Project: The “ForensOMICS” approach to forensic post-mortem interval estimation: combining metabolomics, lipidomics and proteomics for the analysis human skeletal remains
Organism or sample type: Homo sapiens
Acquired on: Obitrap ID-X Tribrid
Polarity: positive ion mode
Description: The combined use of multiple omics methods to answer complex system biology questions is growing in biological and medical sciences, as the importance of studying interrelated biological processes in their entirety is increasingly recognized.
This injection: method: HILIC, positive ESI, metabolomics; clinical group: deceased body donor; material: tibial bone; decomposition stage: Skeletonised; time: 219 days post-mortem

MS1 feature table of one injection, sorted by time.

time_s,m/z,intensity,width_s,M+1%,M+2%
11,656.786,4.1e4,4,-,-
13,173.463,1.2e5,3,-,-
13,885.548,3.8e4,8,-,-
16,637.113,6.8e4,12,-,-
16,859.102,4.8e4,6,-,-
16,553.354,4.8e4,5,-,-
18,328.232,3.9e4,6,-,-
18,349.183,3.9e4,7,-,-
19,886.048,3.7e4,6,-,-
22,622.394,5.6e4,4,-,-
22,651.788,5.1e4,5,-,-
22,644.457,4.9e4,7,-,-
22,994.750,3.8e4,14,-,-
22,866.598,3.7e4,12,-,-
22,173.459,1.9e5,5,-,-
22,569.067,5.4e4,6,-,-
23,655.078,4.7e4,8,-,-
24,779.047,5.5e4,10,-,-
24,492.815,4.4e4,4,-,-
27,680.805,5.5e4,6,-,-
27,613.094,4.3e4,4,-,-
30,567.694,8.8e4,7,-,-
30,525.042,5.7e4,7,-,-
32,173.460,1.9e5,3,-,-
32,423.274,1.3e5,12,-,-
32,611.052,1.1e5,3,-,-
32,627.435,7.0e4,6,-,-
32,924.638,4.0e4,9,-,-
32,705.512,3.7e4,27,-,-
36,173.459,2.1e5,5,-,-
36,819.508,7.1e4,15,-,-
36,697.439,7.0e4,4,-,-
36,401.763,6.7e4,3,-,-
36,612.759,6.4e4,10,-,-
36,666.421,6.2e4,7,-,-
36,640.737,6.1e4,5,-,-
36,130.162,5.3e4,10,-,-
36,642.110,5.2e4,11,-,-
36,489.815,5.1e4,17,-,-
36,626.395,5.1e4,5,-,-
36,788.477,4.9e4,3,-,-
36,628.193,4.9e4,6,-,-
36,776.230,3.9e4,12,-,-
36,656.400,3.8e4,9,-,-
37,173.462,2.4e5,6,-,-
37,644.457,4.3e4,6,-,-
37,658.474,4.1e4,5,-,-
38,798.499,4.2e4,18,-,-
39,519.375,6.8e4,6,-,-
39,656.786,3.7e4,10,-,-
39,641.072,3.7e4,4,-,-
42,173.463,1.9e5,2,-,-
42,568.733,1.2e5,13,-,-
42,820.010,1.1e5,2,-,-
42,607.762,1.0e5,2,-,-
42,594.945,9.5e4,16,-,-
42,583.743,7.3e4,3,-,-
42,665.795,6.4e4,6,-,-
42,600.430,4.9e4,15,-,-
42,600.467,4.5e4,19,-,-
42,727.525,4.5e4,2,-,-
42,370.735,4.4e4,49,-,-
42,909.619,4.1e4,5,101,-
42,849.515,4.0e4,3,-,-
44,753.971,1.2e5,12,52,-
44,622.439,1.1e5,5,-,-
44,611.386,1.1e5,4,-,-
44,624.956,9.7e4,2,-,-
44,519.041,9.1e4,4,-,-
44,469.862,7.7e4,4,-,-
44,572.932,7.6e4,6,-,-
44,640.402,7.1e4,6,-,-
44,749.538,5.8e4,3,-,-
44,945.649,5.7e4,12,-,-
44,657.532,4.7e4,5,-,-
44,491.308,4.7e4,5,-,-
44,744.451,4.3e4,9,-,-
44,587.421,4.1e4,5,-,-
45,655.078,3.8e4,22,-,-
45,651.119,7.1e4,7,-,-
47,608.096,4.1e4,10,-,-
49,534.720,4.7e4,11,-,-
50,525.042,4.5e4,15,-,-
51,173.460,1.8e5,12,-,-
51,492.815,4.0e4,2,-,-
52,695.509,6.0e4,4,75,-
52,739.534,4.9e4,5,90,-
53,611.386,9.7e4,3,-,-
53,607.455,7.6e4,4,45,-
53,139.122,7.5e4,5,-,-
53,582.592,7.2e4,7,32,-
53,673.495,6.5e4,14,68,-
53,240.180,6.4e4,19,-,-
53,655.413,5.5e4,8,-,-
53,641.775,5.1e4,6,-,-
53,378.357,4.7e4,21,-,-
53,762.049,3.7e4,5,-,-
54,173.463,1.8e5,3,-,-
54,471.795,1.4e5,2,-,-
54,453.784,9.1e4,4,-,-
54,629.469,7.2e4,6,-,-
56,644.456,5.1e4,4,-,-
56,705.512,3.8e4,6,-,-
57,842.023,5.3e4,21,-,-
57,585.443,4.7e4,11,72,-
57,364.341,4.0e4,25,-,-
57,525.042,3.9e4,17,-,-
58,814.574,1.8e5,5,-,-
58,797.495,1.1e5,11,-,-
58,372.259,1.0e5,5,-,-
58,328.232,1.0e5,12,-,-
58,416.285,9.2e4,3,-,-
58,284.206,8.8e4,16,-,-
58,626.062,8.0e4,5,-,-
58,923.636,7.5e4,5,-,-
58,717.521,6.9e4,9,64,-
58,776.484,6.9e4,4,-,-
58,460.311,6.5e4,9,-,-
58,783.559,6.4e4,3,-,-
58,422.383,6.1e4,16,-,-
58,651.483,5.6e4,4,102,-
58,629.970,5.2e4,4,-,-
58,466.409,5.1e4,19,-,-
58,697.439,4.9e4,10,-,-
58,305.156,4.8e4,6,-,-
58,672.409,4.4e4,8,-,-
58,910.122,4.4e4,7,-,-
58,828.515,4.1e4,6,-,-
61,492.815,3.7e4,4,-,-
62,173.460,1.3e5,5,-,-
62,342.212,4.0e4,45,-,-
63,887.607,4.5e4,42,-,-
63,401.763,3.7e4,21,-,-
64,479.642,4.7e4,8,-,-
64,439.382,4.0e4,8,-,-
64,499.313,3.8e4,3,-,-
64,489.815,4.9e4,11,-,-
65,479.308,1.2e5,14,-,-
65,902.124,1.1e5,4,-,-
65,625.727,6.9e4,4,-,-
65,528.906,4.7e4,4,-,-
65,298.185,4.4e4,9,-,-
65,392.748,4.0e4,28,-,-
65,862.670,3.9e4,7,-,-
66,173.461,1.9e5,9,-,-
66,279.231,4.0e4,23,-,-
67,501.381,4.1e4,5,-,-
67,295.226,3.9e4,14,-,-
67,543.339,3.7e4,15,59,-
69,640.402,4.0e4,5,-,-
71,528.906,4.1e4,5,-,-
73,261.130,4.2e4,21,-,-
74,757.034,4.0e4,22,-,-
74,655.413,3.7e4,28,-,-
75,173.462,1.4e5,4,-,-
75,372.259,6.0e4,7,-,-
75,902.626,3.8e4,21,-,-
78,173.459,1.2e5,3,-,-
79,597.045,6.5e4,3,-,-
79,489.815,4.4e4,9,-,-
79,414.321,4.1e4,23,-,-
84,564.070,3.7e4,17,-,-
85,217.105,4.2e4,23,-,-
85,261.130,3.9e4,14,-,-
88,612.759,4.5e4,29,-,-
92,887.607,4.2e4,15,70,-
94,530.246,6.7e4,5,-,-
94,532.262,4.2e4,3,-,-
94,491.291,8.0e4,5,-,-
95,601.213,8.5e4,4,-,-
95,424.274,6.0e4,3,-,-
96,947.283,2.5e5,3,91,80
96,493.649,2.5e5,2,-,-
96,504.230,1.9e5,4,32,104
96,662.496,1.6e5,5,-,-
96,873.264,1.5e5,3,77,81
96,764.570,1.5e5,2,-,-
96,923.289,1.5e5,2,-,-
96,539.048,1.5e5,6,120,-
96,700.555,1.4e5,3,-,-
96,878.279,1.3e5,3,62,-
96,650.467,1.3e5,4,-,-
96,849.271,1.2e5,3,-,-
96,848.270,1.2e5,4,-,-
96,512.415,1.2e5,4,-,-
96,922.288,1.1e5,3,-,-
96,636.779,1.1e5,4,-,-
96,681.843,9.7e4,4,177,-
96,843.580,9.6e4,3,-,-
96,997.308,9.6e4,2,-,-
96,670.186,9.2e4,2,-,-
96,603.210,8.8e4,3,-,-
96,622.395,8.7e4,3,-,-
96,891.275,8.6e4,2,-,-
96,965.295,8.1e4,3,-,-
96,711.378,8.1e4,2,-,-
96,349.183,7.7e4,3,-,-
96,572.931,7.7e4,4,-,-
96,483.408,7.0e4,2,-,-
96,305.156,6.9e4,3,-,-
96,651.455,6.2e4,5,-,-
96,180.379,5.6e4,2,-,-
96,426.271,5.5e4,3,-,-
96,640.402,5.4e4,4,123,-
96,534.720,5.0e4,5,-,-
96,996.307,4.9e4,4,-,-
96,553.485,4.5e4,5,-,-
96,644.490,2.4e5,4,-,-
96,774.251,1.4e5,4,63,-
96,700.232,1.2e5,4,-,-
97,709.378,1.6e5,5,-,-
97,603.369,1.5e5,4,-,-
97,701.192,1.4e5,3,107,-
97,596.167,1.4e5,4,-,-
97,643.817,1.2e5,2,-,-
97,927.187,1.1e5,5,-,-
97,622.102,1.0e5,4,-,-
97,804.261,1.0e5,4,-,-
97,805.262,9.9e4,3,-,-
97,707.491,9.0e4,4,-,-
97,149.213,6.1e4,3,-,-
97,739.884,4.7e4,5,-,-
98,506.387,1.6e5,7,-,-
98,662.831,1.3e5,4,-,-
98,475.296,1.0e5,5,-,-
98,549.060,1.0e5,4,-,-
98,475.098,8.4e4,4,-,-
98,720.538,7.8e4,3,177,-
98,701.233,6.6e4,5,-,-
98,638.518,2.4e5,7,-,-
98,726.607,2.3e5,6,-,-
98,935.641,2.1e5,5,-,-
98,519.137,2.1e5,5,34,-
98,623.802,1.5e5,5,-,-
98,689.179,1.4e5,5,-,-
98,626.214,1.4e5,5,-,-
98,506.440,1.3e5,3,-,-
98,604.455,1.2e5,3,-,-
98,840.126,1.2e5,5,-,-
98,492.322,1.1e5,4,-,-
98,771.636,1.1e5,5,-,-
98,371.315,9.9e4,4,-,-
98,926.685,9.3e4,4,-,-
98,607.389,9.1e4,6,-,-
98,620.395,9.0e4,3,-,-
98,859.690,8.8e4,3,-,-
98,956.208,8.7e4,3,-,-
98,577.445,7.4e4,4,-,-
98,519.041,5.9e4,4,-,-
99,308.043,2.1e5,5,-,-
99,643.149,1.3e5,3,119,-
99,781.581,1.2e5,4,-,-
99,580.476,1.1e5,6,-,-
99,550.466,1.1e5,6,-,-
99,582.206,9.0e4,3,-,-
99,868.643,8.8e4,4,129,-
99,750.519,8.3e4,5,-,-
99,731.244,8.0e4,4,-,-
99,464.394,8.0e4,3,-,-
99,614.158,7.8e4,3,-,-
99,593.156,7.1e4,4,-,-
99,447.117,5.5e4,3,-,-
99,462.415,5.2e4,4,-,-
100,682.545,2.5e5,6,66,-
100,373.098,2.1e5,5,-,-
100,594.492,1.6e5,6,-,-
100,902.714,1.3e5,4,-,-
100,624.503,1.2e5,5,-,-
100,536.451,9.2e4,3,-,-
100,810.601,7.6e4,3,-,-
100,594.526,6.5e4,5,-,-
100,770.633,2.2e5,6,-,-
100,858.685,2.1e5,5,-,-
100,478.445,1.7e5,6,-,-
100,674.461,1.4e5,3,-,-
100,656.557,1.4e5,2,-,-
100,355.069,1.3e5,7,-,-
100,478.410,9.8e4,6,-,-
100,310.040,9.2e4,5,-,-
100,727.611,9.2e4,3,-,-
101,445.119,2.9e5,6,37,-
101,223.063,2.7e5,6,-,-
101,477.413,1.9e5,5,-,-
101,297.081,1.8e5,5,-,-
102,403.232,3.1e5,4,-,-
102,389.362,2.7e5,4,-,-
102,888.696,2.7e5,6,53,-
102,361.221,2.6e5,4,-,-
102,654.514,2.6e5,7,-,-
102,149.023,2.5e5,5,-,-
102,270.278,2.5e5,3,-,-
102,522.471,2.5e5,6,49,-
102,759.600,2.4e5,6,-,-
102,610.487,2.3e5,6,-,-
102,504.381,2.2e5,10,81,-
102,536.487,2.0e5,7,-,-
102,522.435,2.0e5,6,-,-
102,587.443,2.0e5,9,-,-
102,814.660,1.9e5,7,-,-
102,521.116,1.9e5,5,-,-
102,369.125,1.7e5,4,-,-
102,566.461,1.7e5,7,-,-
102,422.347,1.5e5,5,-,-
102,284.294,1.4e5,3,-,-
102,682.581,1.4e5,6,-,-
102,419.036,1.3e5,5,-,-
102,490.365,1.3e5,9,-,-
102,653.481,1.2e5,5,-,-
102,519.404,1.1e5,6,-,-
102,397.329,1.1e5,3,-,-
102,441.372,9.5e4,3,-,-
102,556.905,3.0e5,6,-,-
102,463.398,3.0e5,4,-,-
102,406.388,2.6e5,2,-,-
102,802.622,2.3e5,5,52,-
102,491.430,2.0e5,4,-,-
102,580.513,1.9e5,7,-,-
102,449.383,1.9e5,3,-,-
102,441.354,1.8e5,3,-,-
102,874.682,1.8e5,5,57,-
102,305.247,1.7e5,6,-,-
102,354.285,1.5e5,3,-,-
102,505.086,1.4e5,5,-,-
102,932.721,1.3e5,3,-,-
102,131.162,1.2e5,13,-,-
102,553.723,1.0e5,5,-,-
102,279.158,1.0e5,9,-,-
103,312.229,1.6e5,3,-,-
103,351.180,1.4e5,4,-,-
103,644.393,1.4e5,4,-,-
103,598.451,8.9e4,5,-,-
103,477.309,8.7e4,5,-,-
104,337.200,2.8e5,5,-,-
104,327.007,2.7e5,6,-,-
104,645.491,2.2e5,4,-,-
104,453.397,2.2e5,6,-,-
104,226.180,2.1e5,6,-,-
104,323.211,1.9e5,4,-,-
104,642.513,1.7e5,6,-,-
104,688.420,1.6e5,4,-,-
104,846.648,1.4e5,6,-,-
104,523.244,1.3e5,4,-,-
104,444.379,1.3e5,3,-,-
104,554.425,8.8e4,3,-,-
104,408.332,2.3e5,5,-,-
104,563.402,1.9e5,4,-,-
104,291.231,1.0e5,2,-,-
104,189.112,9.4e4,4,-,-
104,250.999,7.9e4,3,-,-
105,202.077,1.0e5,6,-,-
105,289.273,1.0e5,3,-,-
105,419.315,7.4e4,5,-,-
105,269.138,6.9e4,3,-,-
105,534.893,2.8e5,6,-,-
105,732.445,2.5e5,5,64,-
105,512.879,2.2e5,7,-,-
105,443.334,2.2e5,3,-,-
105,540.330,1.9e5,5,-,-
105,487.359,1.8e5,3,-,-
105,321.242,1.7e5,5,-,-
105,714.539,1.2e5,3,-,-
105,750.547,1.1e5,4,-,-
105,349.294,8.0e4,5,-,-
105,247.189,7.7e4,2,-,-
106,421.352,3.0e5,5,-,-
106,452.357,2.9e5,6,-,-
106,540.409,2.6e5,6,-,-
106,666.469,2.6e5,7,-,-
106,397.294,1.6e5,4,-,-
106,227.127,1.2e5,3,-,-
106,412.389,1.1e5,5,-,-
106,376.318,8.8e4,3,-,-
106,384.311,8.5e4,5,-,-
106,322.294,3.0e5,4,-,-
106,157.049,2.9e5,5,-,-
106,329.004,2.7e5,7,-,-
106,584.357,2.6e5,5,35,-
106,299.109,2.1e5,3,-,-
106,400.305,2.1e5,4,-,-
106,356.279,1.7e5,4,-,-
106,607.093,8.6e4,3,-,-
106,293.210,8.1e4,3,-,-
107,584.435,2.7e5,8,-,-
107,444.332,2.7e5,6,-,-
107,173.153,2.7e5,5,-,-
107,497.423,1.9e5,6,-,-
107,322.185,1.8e5,4,-,-
107,158.153,1.6e5,4,-,-
107,909.554,1.6e5,7,-,-
107,399.394,8.5e4,3,-,-
108,864.524,3.1e5,6,60,-
108,666.971,3.0e5,7,-,-
108,702.999,2.9e5,10,-,-
108,352.305,2.0e5,3,-,-
108,291.216,1.8e5,5,-,-
108,277.237,1.4e5,3,-,-
108,489.360,1.2e5,4,-,-
108,410.347,9.5e4,3,-,-
108,324.273,8.9e4,2,-,-
108,118.086,6.5e4,9,-,-
